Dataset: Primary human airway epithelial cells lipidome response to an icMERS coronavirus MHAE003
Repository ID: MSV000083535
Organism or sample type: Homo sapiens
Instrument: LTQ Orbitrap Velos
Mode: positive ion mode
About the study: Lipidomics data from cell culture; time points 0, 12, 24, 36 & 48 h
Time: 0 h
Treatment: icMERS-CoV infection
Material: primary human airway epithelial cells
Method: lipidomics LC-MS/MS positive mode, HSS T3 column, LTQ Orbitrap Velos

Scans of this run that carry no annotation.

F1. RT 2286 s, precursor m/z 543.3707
20-100%:
483.3745; 487.5151; 507.6126; 525.6509; 526.5770
5-20%:
441.4749; 486.5007; 496.5587; 497.7683; 524.6693

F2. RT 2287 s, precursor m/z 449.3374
20-100%:
181.2326; 309.1711; 363.9395; 365.2441; 389.4772; 391.4839; 404.1363; 430.7409; 432.4238; 433.2943

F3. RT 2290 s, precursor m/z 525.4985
20-100%:
109.1003; 255.1199; 268.2995; 296.3311; 313.9185; 331.9270; 332.9357; 350.9486; 355.9279; 477.8969

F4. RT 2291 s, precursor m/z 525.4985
20-100%:
465.4915; 507.4699; 508.4484; 509.1810
5-20%:
255.2490; 467.5025; 469.5106; 482.4319; 489.5812; 493.7057

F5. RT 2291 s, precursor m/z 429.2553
20-100%:
373.1926; 429.2550
5-20%:
98.9843; 317.1304; 359.0285; 411.3624
0-5%:
149.0448; 208.9526; 341.0181; 393.3518

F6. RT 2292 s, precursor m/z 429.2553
20-100%:
341.1533; 373.3109
5-20%:
303.3442; 319.0869
0-5%:
359.1737; 410.8362; 412.4771

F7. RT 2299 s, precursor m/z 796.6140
20-100%:
227.2519
5-20%:
227.8726
0-5%:
779.8729

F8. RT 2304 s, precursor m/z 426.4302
20-100%:
111.1516; 127.0766; 151.1935; 336.0716; 339.7909; 367.6713; 369.2827; 382.4674; 384.6847; 396.6761

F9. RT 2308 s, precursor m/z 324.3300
20-100%:
97.1042; 198.2544; 226.2647; 264.3120; 279.2509; 306.3616; 307.2242
5-20%:
83.0921; 267.2429; 305.7115

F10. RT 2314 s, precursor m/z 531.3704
20-100%:
471.4396; 473.4392; 475.5143; 512.9339; 513.5596; 514.5517
5-20%:
433.7511; 457.5571; 474.4655; 486.5419

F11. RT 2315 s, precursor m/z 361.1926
20-100%:
305.2598
5-20%:
305.9580

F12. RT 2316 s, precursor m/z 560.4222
20-100%:
473.5065; 515.5645; 541.6647; 542.5874; 543.5278
5-20%:
441.3926; 475.3652; 497.5394; 502.6690; 503.5655

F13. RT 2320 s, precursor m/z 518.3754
20-100%:
361.1925; 417.2551; 473.3176

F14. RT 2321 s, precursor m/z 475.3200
20-100%:
362.1958; 363.1988; 419.2612
5-20%:
306.1343; 361.1915; 418.2563
0-5%:
95.0861; 252.0118; 307.1313; 417.2477

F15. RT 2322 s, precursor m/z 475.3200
20-100%:
418.3937; 419.3759
5-20%:
362.3317; 363.2998; 417.4549

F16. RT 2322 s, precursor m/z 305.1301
20-100%:
249.1559
5-20%:
249.7899

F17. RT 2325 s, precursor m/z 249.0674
20-100%:
95.1046; 152.1541; 163.9099; 171.1199; 175.1211; 176.1543; 189.1551; 197.1197; 203.2129; 232.2897

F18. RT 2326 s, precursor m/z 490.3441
20-100%:
207.2549; 377.6668; 391.7754; 407.2741; 414.0601; 417.4344; 435.4502; 449.7661; 461.6569; 474.5486

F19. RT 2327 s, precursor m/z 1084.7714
20-100%:
227.2845; 1068.0261
5-20%:
299.3651; 387.4579; 1067.1124
0-5%:
287.2645; 513.6245; 531.5168; 559.6089; 575.6890

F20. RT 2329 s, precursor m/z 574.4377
20-100%:
473.5338; 474.5128; 475.5601; 517.5283
5-20%:
515.5767; 516.5547; 518.6736; 529.6373; 555.7341; 556.7430

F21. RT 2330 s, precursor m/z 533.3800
20-100%:
473.5784; 474.4899; 515.7744
5-20%:
475.5728; 477.3106
0-5%:
514.6243; 516.7867

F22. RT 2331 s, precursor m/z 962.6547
20-100%:
679.5969; 842.9381; 857.5623; 877.8679; 900.2067; 927.8506; 944.7605; 945.8929
5-20%:
826.6707; 851.5005

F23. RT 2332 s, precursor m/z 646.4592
20-100%:
156.1324; 174.1191; 628.6223
5-20%:
548.8080; 561.3132; 586.4723; 588.6830; 627.9422; 629.6587; 637.9599

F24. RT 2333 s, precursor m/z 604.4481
20-100%:
132.1301; 586.5837; 587.6673
5-20%:
473.7077; 492.7479; 529.8281; 544.6293; 546.5555; 548.5889; 569.5947

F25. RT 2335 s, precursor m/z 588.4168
20-100%:
473.5709; 503.3321; 528.5525; 530.6509; 569.7336; 570.6582; 571.6481
5-20%:
529.5896; 531.6063; 545.8474

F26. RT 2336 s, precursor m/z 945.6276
20-100%:
361.3222; 417.3823; 473.4435

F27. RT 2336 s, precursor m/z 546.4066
20-100%:
473.5203; 474.4970; 528.7882; 529.6364
5-20%:
472.8914; 486.4287; 527.7944
0-5%:
503.7335

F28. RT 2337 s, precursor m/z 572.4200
20-100%:
100.1121
5-20%:
361.1922; 417.2550; 473.3175

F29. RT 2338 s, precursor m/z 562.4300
20-100%:
467.2149; 474.5126; 475.3970; 543.6387; 544.5995
5-20%:
473.4096; 500.5345; 502.5656; 503.5851; 517.5703

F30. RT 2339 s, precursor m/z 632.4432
20-100%:
160.1708; 527.5447; 614.5605
5-20%:
473.4592; 545.5565
0-5%:
547.6011; 572.5767; 615.6866

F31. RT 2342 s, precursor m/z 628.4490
20-100%:
156.1588; 473.4552
5-20%:
475.6509; 555.6517; 610.5148; 611.7020

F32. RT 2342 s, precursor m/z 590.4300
20-100%:
116.1070; 118.1227; 133.0862; 311.2577
5-20%:
117.1098; 165.0917; 247.2056; 280.1652; 291.2313
0-5%:
517.8461

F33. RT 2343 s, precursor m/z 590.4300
20-100%:
280.2526; 572.6935; 573.5963
5-20%:
505.3817; 530.4424; 531.5349; 532.6306; 545.6248; 571.7725; 582.1481

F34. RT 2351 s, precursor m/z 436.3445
20-100%:
391.3619; 419.4698
5-20%:
418.7087

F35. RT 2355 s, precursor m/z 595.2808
20-100%:
322.1240; 578.2371
5-20%:
576.7627

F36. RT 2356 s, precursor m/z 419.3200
20-100%:
127.0839; 275.1346; 293.1937; 401.4767
5-20%:
85.1096; 149.0439; 167.0685; 363.3740; 402.4398
0-5%:
383.4301

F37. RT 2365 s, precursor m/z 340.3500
20-100%:
305.3748
5-20%:
111.1118; 163.1918; 199.2109; 213.2621; 241.2734; 270.3281; 283.3545; 306.0971
0-5%:
135.0958

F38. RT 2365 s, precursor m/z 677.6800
20-100%:
341.0809; 617.7098; 621.6072; 659.6208
5-20%:
592.4739; 596.6675; 603.5220; 614.7241; 619.5900; 660.5491

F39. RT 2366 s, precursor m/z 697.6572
20-100%:
599.7473; 600.7260; 679.7343; 680.7809
5-20%:
360.4366; 577.7934; 637.7975; 638.6842; 639.8353; 662.5739

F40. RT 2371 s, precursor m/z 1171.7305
20-100%:
830.3806; 880.9844; 887.6731; 951.5839; 1086.7979; 1098.0339; 1105.9734; 1128.2181; 1153.7174; 1154.4471

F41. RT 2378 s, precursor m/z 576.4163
20-100%:
489.5793; 516.6296; 518.6505; 557.6717; 558.6423; 559.6201
5-20%:
239.1400; 515.5110; 517.5774; 531.6166

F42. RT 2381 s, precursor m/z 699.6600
20-100%:
210.1957; 579.6340; 601.7333; 639.8112; 641.7288; 663.7128; 681.7147; 682.6635
5-20%:
602.7581; 640.8193

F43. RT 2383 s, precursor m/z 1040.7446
20-100%:
255.2852; 1023.9487
5-20%:
255.9172
0-5%:
387.4384

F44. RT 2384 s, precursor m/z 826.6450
20-100%:
184.0731; 284.3311; 641.5118
5-20%:
207.9980; 286.9917; 337.8250; 731.1441
0-5%:
126.1453; 222.0145; 230.9286

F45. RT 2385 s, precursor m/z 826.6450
20-100%:
489.5133; 641.6999; 712.7371; 739.8625; 741.5295; 767.8719; 808.7814
5-20%:
521.6671; 724.8025; 766.8102

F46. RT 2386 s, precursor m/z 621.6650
20-100%:
545.6973; 561.5811; 565.6228; 603.7327; 612.9953
5-20%:
536.4371; 537.6069; 547.6653; 589.6760; 604.7809

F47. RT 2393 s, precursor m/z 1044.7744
20-100%:
227.2782; 1028.0692
5-20%:
228.1957; 271.3345; 359.3806; 387.4740; 1026.6984
0-5%:
845.9237

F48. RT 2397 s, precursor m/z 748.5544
20-100%:
227.2450; 731.7119
5-20%:
184.1003; 228.0596; 255.2769; 730.8435
0-5%:
199.1667

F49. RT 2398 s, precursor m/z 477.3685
20-100%:
459.4399; 460.4322
5-20%:
392.6632; 417.4774; 419.5133; 421.5009
0-5%:
123.1295; 265.3275; 413.3004; 433.5324

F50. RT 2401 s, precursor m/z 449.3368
20-100%:
431.5172
5-20%:
432.4788
0-5%:
390.7691; 403.6704

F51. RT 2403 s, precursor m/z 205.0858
20-100%:
163.1756; 189.1710
5-20%:
81.0803; 148.1811; 159.2025; 164.1312; 186.2265

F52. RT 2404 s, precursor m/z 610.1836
20-100%:
221.0840; 285.0096; 299.0616; 355.0697
5-20%:
149.0448; 239.0947; 281.0510; 400.9843; 415.0364; 418.9951

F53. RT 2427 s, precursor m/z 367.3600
20-100%:
123.1459; 149.1351; 199.1829; 283.3398; 307.3391; 311.3578
5-20%:
163.1592; 261.2655; 310.3569; 339.3046

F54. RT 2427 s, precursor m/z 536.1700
20-100%:
149.0449; 264.2687; 281.0512; 299.0619; 415.0366
5-20%:
167.0555; 221.0845; 223.0635; 344.9765; 359.0288

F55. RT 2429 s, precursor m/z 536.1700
20-100%:
503.2523; 519.0854
5-20%:
281.0970; 506.6642
0-5%:
517.7431

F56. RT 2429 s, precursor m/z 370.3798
20-100%:
116.9681; 195.0359
5-20%:
300.3240; 352.3615
0-5%:
95.0854; 109.1010; 268.9487; 282.3157; 310.9967; 340.3591

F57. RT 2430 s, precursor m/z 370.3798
20-100%:
195.1218; 313.2926; 324.6585; 329.2036
5-20%:
203.2575; 269.1212; 295.2920; 307.3661; 328.3084; 335.3905

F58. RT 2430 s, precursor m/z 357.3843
20-100%:
101.0579; 115.0390; 166.1913; 175.1125; 184.2054; 212.2383; 260.1237; 287.0057; 312.3244; 338.3793

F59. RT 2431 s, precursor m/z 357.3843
20-100%:
313.1272; 357.3798
5-20%:
184.8003; 245.2830; 269.2842; 340.2533; 340.8903
0-5%:
189.1780; 299.3421; 300.8246

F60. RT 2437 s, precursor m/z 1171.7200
20-100%:
737.0338; 837.5953; 844.9852; 870.0608; 880.5106; 899.7415; 977.7765; 1052.6510; 1108.1362; 1140.8639
